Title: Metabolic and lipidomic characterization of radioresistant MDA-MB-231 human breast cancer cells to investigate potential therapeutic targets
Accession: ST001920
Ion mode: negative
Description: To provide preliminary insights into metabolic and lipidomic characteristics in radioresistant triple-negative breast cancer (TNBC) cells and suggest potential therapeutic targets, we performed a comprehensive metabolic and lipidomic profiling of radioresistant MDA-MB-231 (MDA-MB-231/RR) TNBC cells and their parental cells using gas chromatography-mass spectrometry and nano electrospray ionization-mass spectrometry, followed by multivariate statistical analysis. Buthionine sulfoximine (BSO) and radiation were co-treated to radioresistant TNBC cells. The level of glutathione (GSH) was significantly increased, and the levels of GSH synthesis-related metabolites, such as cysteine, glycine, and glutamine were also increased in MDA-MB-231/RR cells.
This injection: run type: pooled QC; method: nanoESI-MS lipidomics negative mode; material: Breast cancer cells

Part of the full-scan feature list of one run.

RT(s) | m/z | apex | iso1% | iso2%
37 | 789.7 | 6.0e3 | - | -
37 | 508.6 | 4.0e3 | - | -
37 | 1065.9 | 3.9e3 | - | -
37 | 633.0 | 3.8e3 | - | -
37 | 640.0 | 3.7e3 | - | -
37 | 559.6 | 5.6e3 | - | -
37 | 719.7 | 4.1e3 | - | -
37 | 750.5 | 3.7e3 | - | -
37 | 581.5 | 2.9e3 | - | -
37 | 744.6 | 2.9e3 | - | -
37 | 693.6 | 2.9e3 | - | -
37 | 580.2 | 5.4e3 | - | -
37 | 1087.5 | 2.9e3 | - | -
37 | 1039.6 | 2.8e3 | - | -
37 | 484.2 | 2.8e3 | - | -
37 | 577.7 | 4.8e3 | - | -
37 | 831.9 | 3.4e3 | - | -
37 | 773.6 | 3.0e3 | - | -
37 | 1013.6 | 2.9e3 | - | -
38 | 556.8 | 5.4e3 | - | -
38 | 775.7 | 5.1e3 | - | -
38 | 834.4 | 4.7e3 | - | -
38 | 626.2 | 3.6e3 | 65 | -
38 | 721.5 | 3.2e3 | - | -
38 | 791.5 | 3.2e3 | - | -
38 | 886.6 | 5.9e3 | - | -
38 | 748.6 | 5.4e3 | - | -
38 | 576.1 | 5.2e3 | - | -
38 | 861.6 | 4.3e3 | - | -
38 | 718.3 | 3.6e3 | - | -
38 | 1062.3 | 3.5e3 | - | -
38 | 888.7 | 3.3e3 | - | -
38 | 1087.3 | 2.8e3 | - | -
38 | 558.6 | 7.1e3 | - | -
38 | 566.6 | 5.0e3 | - | -
38 | 632.0 | 4.4e3 | - | -
38 | 809.3 | 4.1e3 | - | -
38 | 1068.8 | 3.3e3 | - | -
38 | 539.1 | 7.1e3 | - | -
38 | 776.6 | 4.0e3 | - | -
38 | 792.5 | 3.6e3 | - | -
38 | 532.9 | 3.3e3 | - | -
38 | 887.5 | 6.7e3 | - | -
38 | 616.3 | 4.5e3 | - | -
38 | 577.2 | 4.4e3 | - | -
38 | 540.1 | 4.4e3 | 54 | -
38 | 640.0 | 3.2e3 | - | -
38 | 569.3 | 3.1e3 | - | -
38 | 626.4 | 3.0e3 | - | -
38 | 567.1 | 5.7e3 | - | -
38 | 612.3 | 5.1e3 | - | -
38 | 757.4 | 3.9e3 | - | -
38 | 837.5 | 3.6e3 | - | -
38 | 512.2 | 3.1e3 | - | -
38 | 581.1 | 4.7e3 | - | -
38 | 762.5 | 3.2e3 | - | -
38 | 1065.3 | 3.2e3 | - | -
38 | 533.3 | 2.9e3 | - | -
38 | 758.5 | 5.0e3 | - | -
38 | 719.6 | 3.9e3 | - | -
38 | 633.2 | 3.6e3 | - | -
38 | 549.7 | 3.1e3 | - | -
38 | 1039.6 | 3.0e3 | - | -
38 | 811.9 | 2.9e3 | - | -
39 | 610.9 | 7.2e3 | - | -
39 | 578.1 | 6.6e3 | - | -
39 | 592.3 | 5.5e3 | - | -
39 | 784.9 | 4.7e3 | - | -
39 | 598.1 | 3.7e3 | - | -
39 | 551.1 | 3.6e3 | - | -
39 | 1067.3 | 3.5e3 | - | -
39 | 640.4 | 3.1e3 | - | -
39 | 1069.5 | 3.0e3 | - | -
39 | 746.7 | 3.0e3 | - | -
39 | 883.7 | 2.8e3 | - | -
39 | 819.5 | 5.1e3 | - | -
39 | 595.5 | 4.8e3 | - | -
39 | 558.1 | 4.4e3 | - | -
39 | 540.3 | 3.8e3 | - | -
39 | 774.6 | 3.7e3 | - | -
39 | 863.6 | 6.2e3 | 65 | -
39 | 575.6 | 3.5e3 | - | -
39 | 773.6 | 3.4e3 | - | -
39 | 766.6 | 3.0e3 | - | -
39 | 593.8 | 7.3e3 | - | -
39 | 785.2 | 7.3e3 | - | -
39 | 511.1 | 6.0e3 | - | -
39 | 718.7 | 5.5e3 | - | -
39 | 580.2 | 4.3e3 | - | -
39 | 552.2 | 4.0e3 | - | -
39 | 557.3 | 3.9e3 | - | -
39 | 1063.7 | 3.3e3 | - | -
39 | 579.4 | 3.1e3 | - | -
39 | 721.6 | 2.9e3 | - | -
39 | 583.2 | 6.2e3 | - | -
39 | 812.3 | 3.1e3 | - | -
39 | 811.3 | 2.9e3 | 68 | -
39 | 568.2 | 7.1e3 | - | -
39 | 749.6 | 3.4e3 | - | -
39 | 844.4 | 3.1e3 | 65 | -
39 | 831.3 | 3.0e3 | - | -
39 | 534.4 | 4.8e3 | - | -
39 | 1040.4 | 3.8e3 | - | -
39 | 1068.5 | 3.7e3 | - | -
39 | 750.6 | 3.6e3 | - | -
39 | 1038.8 | 3.3e3 | - | -
39 | 1014.8 | 2.8e3 | - | -
39 | 588.0 | 6.4e3 | - | -
39 | 810.5 | 3.6e3 | - | -
39 | 746.5 | 3.4e3 | - | -
39 | 566.8 | 3.4e3 | - | -
39 | 626.2 | 3.3e3 | - | -
39 | 865.5 | 2.9e3 | - | -
40 | 886.6 | 6.4e3 | - | -
40 | 556.7 | 4.6e3 | - | -
40 | 833.5 | 4.1e3 | - | -
40 | 632.9 | 3.8e3 | - | -
40 | 623.8 | 3.1e3 | - | -
40 | 509.2 | 6.6e3 | - | -
40 | 818.5 | 6.6e3 | - | -
40 | 835.7 | 5.2e3 | - | -
40 | 580.7 | 3.4e3 | - | -
40 | 803.5 | 2.9e3 | - | -
40 | 612.0 | 6.5e3 | - | -
40 | 1012.6 | 3.3e3 | 97 | -
40 | 624.1 | 3.3e3 | - | -
40 | 626.2 | 2.9e3 | - | -
40 | 567.9 | 4.6e3 | 59 | -
40 | 630.2 | 3.6e3 | - | -
40 | 540.0 | 3.5e3 | - | -
40 | 861.6 | 4.4e3 | - | -
40 | 632.1 | 4.1e3 | - | -
40 | 1058.8 | 3.4e3 | 85 | -
40 | 630.8 | 3.3e3 | - | -
40 | 790.5 | 6.3e3 | - | -
40 | 591.1 | 4.1e3 | - | -
40 | 838.5 | 3.1e3 | - | -
40 | 1042.5 | 2.9e3 | - | -
40 | 764.7 | 2.8e3 | - | -
40 | 835.6 | 5.9e3 | - | -
40 | 534.2 | 5.7e3 | - | -
40 | 593.5 | 5.5e3 | - | -
40 | 761.0 | 5.0e3 | - | -
40 | 587.7 | 4.4e3 | - | -
41 | 748.6 | 5.2e3 | 67 | -
41 | 607.8 | 5.1e3 | - | -
41 | 583.6 | 4.8e3 | - | -
41 | 1067.5 | 4.5e3 | - | -
41 | 836.1 | 3.3e3 | - | -
41 | 1034.0 | 3.0e3 | - | -
41 | 606.9 | 6.1e3 | - | -
41 | 550.2 | 5.2e3 | - | -
41 | 593.2 | 4.4e3 | - | -
41 | 613.3 | 4.4e3 | - | -
41 | 861.7 | 4.2e3 | 83 | -
41 | 750.5 | 3.7e3 | - | -
41 | 551.3 | 3.2e3 | - | -
41 | 776.5 | 3.2e3 | - | -
41 | 811.2 | 3.0e3 | - | -
41 | 808.0 | 6.9e3 | - | -
41 | 606.8 | 5.7e3 | - | -
41 | 567.6 | 3.8e3 | - | -
41 | 774.5 | 3.5e3 | - | -
41 | 626.1 | 3.1e3 | - | -
41 | 831.8 | 2.9e3 | - | -
41 | 600.9 | 2.8e3 | - | -
41 | 791.5 | 2.8e3 | - | -
41 | 608.6 | 6.5e3 | - | -
41 | 816.4 | 3.7e3 | - | -
41 | 633.1 | 3.5e3 | - | -
41 | 1066.6 | 4.4e3 | - | -
41 | 642.2 | 3.1e3 | - | -
41 | 744.6 | 3.0e3 | - | -
41 | 804.5 | 2.9e3 | - | -
41 | 613.7 | 4.6e3 | - | -
41 | 888.6 | 4.5e3 | - | -
41 | 613.0 | 4.2e3 | - | -
41 | 606.3 | 4.2e3 | - | -
41 | 598.0 | 3.9e3 | - | -
41 | 1035.2 | 2.8e3 | 90 | -
41 | 789.5 | 7.1e3 | - | -
41 | 718.6 | 5.8e3 | - | -
41 | 762.5 | 4.2e3 | - | -
41 | 1039.5 | 3.6e3 | - | -
41 | 886.9 | 4.9e3 | - | -
41 | 758.5 | 3.8e3 | - | -
41 | 832.0 | 3.5e3 | - | -
41 | 1014.5 | 3.2e3 | - | -
41 | 548.1 | 2.8e3 | - | -
42 | 610.4 | 6.5e3 | - | -
42 | 835.5 | 5.7e3 | - | -
42 | 606.7 | 4.8e3 | - | -
42 | 722.6 | 3.8e3 | - | -
42 | 549.2 | 3.5e3 | - | -
42 | 746.6 | 3.0e3 | - | -
42 | 862.6 | 3.0e3 | - | -
42 | 575.5 | 2.8e3 | - | -
42 | 783.9 | 4.9e3 | - | -
42 | 810.2 | 4.1e3 | 66 | -
42 | 744.7 | 3.4e3 | - | -
